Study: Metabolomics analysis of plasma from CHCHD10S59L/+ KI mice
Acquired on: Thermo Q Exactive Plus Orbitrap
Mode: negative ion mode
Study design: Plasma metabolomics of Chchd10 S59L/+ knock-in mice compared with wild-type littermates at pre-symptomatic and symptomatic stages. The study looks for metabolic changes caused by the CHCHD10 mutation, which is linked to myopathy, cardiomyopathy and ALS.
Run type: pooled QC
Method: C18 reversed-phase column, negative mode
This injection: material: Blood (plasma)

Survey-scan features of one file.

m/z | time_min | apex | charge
143.070 | 10.72 | 2.8e6 | -
448.948 | 10.72 | 1.3e6 | -
173.118 | 10.73 | 1.3e6 | -
283.155 | 10.75 | 1.3e6 | 1
237.111 | 10.76 | 1.0e7 | 1
305.099 | 10.76 | 2.3e6 | 1
215.129 | 10.77 | 5.1e7 | 1
321.044 | 10.82 | 4.9e6 | 1
199.134 | 10.86 | 1.8e6 | -
227.129 | 10.92 | 3.0e6 | 1
383.256 | 10.92 | 2.5e6 | 1
156.139 | 10.94 | 2.2e6 | 1
297.171 | 10.94 | 1.5e6 | 1
391.213 | 10.94 | 1.4e6 | 1
311.123 | 10.94 | 1.2e6 | 1
199.145 | 10.94 | 5.7e6 | 1
242.176 | 10.96 | 7.9e7 | 1
310.164 | 10.96 | 8.8e6 | 1
265.148 | 10.96 | 3.1e6 | -
378.152 | 10.96 | 1.8e6 | 1
201.022 | 10.98 | 4.1e7 | 1
269.011 | 10.99 | 1.6e6 | 1
211.134 | 11.01 | 1.3e6 | 1
506.093 | 11.02 | 1.8e6 | 1
253.145 | 11.02 | 1.3e6 | 1
301.166 | 11.04 | 2.6e6 | 1
229.144 | 11.04 | 1.3e6 | 1
324.219 | 11.05 | 2.8e6 | 1
229.144 | 11.15 | 1.5e7 | 1
251.127 | 11.15 | 3.3e6 | 1
327.218 | 11.16 | 2.4e6 | 1
329.234 | 11.17 | 9.1e6 | -
301.166 | 11.17 | 2.6e6 | 1
397.221 | 11.18 | 1.5e6 | -
330.237 | 11.18 | 1.8e6 | -
187.133 | 11.21 | 1.3e6 | 1
397.271 | 11.22 | 3.2e6 | 1
420.251 | 11.24 | 5.8e6 | 1
506.197 | 11.24 | 1.6e6 | -
374.245 | 11.24 | 2.1e6 | 1
311.187 | 11.25 | 1.4e6 | 1
215.165 | 11.28 | 3.8e6 | 1
239.129 | 11.31 | 5.1e6 | 1
195.139 | 11.31 | 1.6e6 | 1
315.182 | 11.35 | 1.3e7 | 1
337.164 | 11.35 | 3.3e6 | 1
293.176 | 11.37 | 5.3e7 | 1
361.164 | 11.37 | 8.3e6 | 1
236.105 | 11.37 | 5.2e6 | 1
221.154 | 11.37 | 3.0e6 | 1
429.151 | 11.37 | 2.4e6 | 1
220.146 | 11.37 | 1.5e6 | 1
224.165 | 11.43 | 1.9e6 | 1
596.322 | 11.43 | 2.5e6 | 1
594.306 | 11.44 | 2.7e6 | 1
341.245 | 11.47 | 1.7e6 | 1
194.082 | 11.47 | 3.9e6 | 1
243.160 | 11.48 | 1.8e7 | 1
265.143 | 11.48 | 3.7e6 | 1
325.203 | 11.50 | 2.0e6 | 1
356.245 | 11.54 | 1.7e6 | 1
453.287 | 11.57 | 3.0e6 | 1
270.208 | 11.60 | 2.6e6 | 1
329.197 | 11.64 | 2.0e6 | 1
451.271 | 11.64 | 1.5e6 | 1
425.303 | 11.65 | 1.6e6 | 1
327.218 | 11.66 | 1.4e6 | 1
431.184 | 11.75 | 6.5e6 | 1
425.303 | 11.75 | 1.8e6 | 1
329.197 | 11.76 | 1.5e6 | 1
343.213 | 11.78 | 2.0e6 | 1
257.176 | 11.79 | 5.1e6 | 1
279.158 | 11.80 | 1.2e6 | 1
387.287 | 11.80 | 4.3e6 | 1
358.261 | 11.87 | 1.6e6 | 1
287.223 | 11.89 | 3.5e6 | 1
309.208 | 11.89 | 3.0e6 | 1
578.311 | 11.90 | 1.5e6 | 1
343.213 | 11.91 | 8.6e6 | 1
243.197 | 11.91 | 3.4e6 | 1
365.195 | 11.92 | 2.1e6 | 1
580.327 | 11.93 | 2.1e6 | 1
215.165 | 11.95 | 1.4e6 | 1
360.276 | 11.96 | 1.4e6 | 1
358.261 | 11.97 | 2.1e6 | 1
233.155 | 11.99 | 2.0e6 | 1
311.223 | 12.01 | 1.1e7 | 1
379.211 | 12.01 | 2.5e6 | 1
357.229 | 12.01 | 2.2e6 | 1
239.165 | 12.01 | 1.8e6 | 1
309.208 | 12.02 | 1.1e7 | 1
287.223 | 12.02 | 3.9e6 | 1
377.195 | 12.02 | 1.7e6 | 1
271.192 | 12.08 | 4.1e6 | 1
277.145 | 12.13 | 1.4e6 | 1
407.281 | 12.15 | 3.3e6 | 1
453.287 | 12.15 | 2.1e6 | 1
475.268 | 12.15 | 1.3e6 | 1
315.254 | 12.17 | 3.1e6 | 1
309.208 | 12.20 | 1.6e6 | 1
257.212 | 12.22 | 1.2e6 | 1
417.229 | 12.24 | 3.1e6 | 1
512.269 | 12.36 | 1.2e7 | 1
315.254 | 12.36 | 2.7e6 | 1
241.181 | 12.37 | 2.3e6 | 1
580.257 | 12.37 | 1.5e6 | 1
310.178 | 12.39 | 1.7e6 | -
285.208 | 12.39 | 3.7e6 | 1
377.270 | 12.39 | 2.4e6 | 1
269.213 | 12.40 | 1.5e6 | 1
309.175 | 12.41 | 1.1e7 | -
317.213 | 12.43 | 2.3e6 | 1
377.162 | 12.43 | 1.2e6 | 1
250.145 | 12.45 | 1.2e6 | 1
415.318 | 12.48 | 1.5e6 | 1
271.228 | 12.49 | 2.6e6 | 1
371.244 | 12.49 | 3.4e6 | 1
650.260 | 12.52 | 3.8e6 | 1
514.285 | 12.52 | 1.1e8 | 1
582.272 | 12.53 | 1.3e7 | 1
718.248 | 12.53 | 1.4e6 | 1
644.243 | 12.53 | 1.3e6 | 1
516.281 | 12.53 | 2.4e6 | 1
295.228 | 12.57 | 9.8e6 | 1
363.216 | 12.57 | 1.3e6 | 1
116.920 | 12.61 | 4.1e6 | -
293.213 | 12.62 | 5.5e6 | 1
512.269 | 12.66 | 1.2e7 | 1
236.096 | 12.66 | 2.4e6 | 1
580.257 | 12.66 | 1.7e6 | 1
498.290 | 12.67 | 2.1e6 | -
243.197 | 12.67 | 1.6e6 | 1
311.223 | 12.67 | 1.5e6 | 1
271.228 | 12.67 | 1.2e6 | 1
116.920 | 12.72 | 4.0e6 | -
299.223 | 12.74 | 1.5e6 | 1
343.228 | 12.76 | 3.4e6 | 1
319.228 | 12.77 | 2.6e7 | 1
387.216 | 12.77 | 4.5e6 | 1
455.204 | 12.77 | 1.5e6 | 1
391.286 | 12.80 | 1.8e6 | 1
310.932 | 12.87 | 2.0e6 | -
297.244 | 12.87 | 2.6e6 | 1
297.186 | 12.87 | 2.3e6 | 1
295.228 | 12.90 | 4.3e6 | 1
264.128 | 12.92 | 2.0e6 | 1
530.280 | 12.93 | 2.1e6 | 1
353.201 | 12.97 | 6.0e6 | 1
117.918 | 12.97 | 1.2e6 | -
316.948 | 13.01 | 2.9e6 | 1
378.919 | 13.01 | 1.8e6 | -
539.319 | 13.07 | 1.3e6 | -
257.212 | 13.07 | 1.2e6 | 1
117.918 | 13.08 | 1.2e6 | -
538.316 | 13.08 | 5.0e6 | -
248.961 | 13.08 | 3.7e6 | 1
384.936 | 13.08 | 1.5e6 | -
313.239 | 13.09 | 2.5e6 | 1
242.944 | 13.10 | 3.4e6 | -
399.276 | 13.16 | 1.6e6 | 1
565.335 | 13.16 | 1.6e6 | 1
269.213 | 13.17 | 1.4e6 | 1
117.918 | 13.17 | 1.5e6 | -
299.260 | 13.19 | 1.2e6 | 1
397.227 | 13.21 | 2.6e6 | -
498.290 | 13.24 | 4.3e6 | 1
545.276 | 13.25 | 2.4e6 | 1
180.972 | 13.25 | 2.2e6 | -
117.918 | 13.25 | 1.4e6 | -
117.918 | 13.30 | 1.3e6 | -
612.332 | 13.31 | 5.9e6 | 1
117.918 | 13.33 | 1.3e6 | -
529.282 | 13.33 | 5.0e6 | 1
656.319 | 13.33 | 1.5e6 | 1
564.331 | 13.34 | 5.2e7 | 1
588.331 | 13.34 | 1.0e7 | 1
632.319 | 13.34 | 7.0e6 | 1
700.307 | 13.34 | 2.2e6 | 1
117.918 | 13.39 | 1.3e6 | -
271.228 | 13.44 | 4.1e6 | 1
117.918 | 13.44 | 1.3e6 | -
498.290 | 13.44 | 5.1e6 | 1
429.286 | 13.45 | 1.3e6 | 1
132.922 | 13.51 | 1.3e6 | -
117.918 | 13.54 | 1.5e6 | -
496.275 | 13.54 | 1.6e6 | 1
530.303 | 13.59 | 1.2e6 | 1
566.348 | 13.59 | 2.4e6 | 1
540.331 | 13.60 | 1.2e8 | 1
608.319 | 13.60 | 1.2e7 | 1
480.310 | 13.60 | 2.3e6 | 1
529.282 | 13.63 | 2.5e6 | -
117.918 | 13.65 | 1.2e6 | -
676.307 | 13.66 | 3.6e6 | 1
590.347 | 13.66 | 2.0e6 | -
744.295 | 13.66 | 1.2e6 | 1
117.918 | 13.66 | 1.2e6 | -
327.127 | 13.70 | 1.4e6 | 1
117.918 | 13.71 | 1.2e6 | -
223.181 | 13.71 | 1.2e6 | -
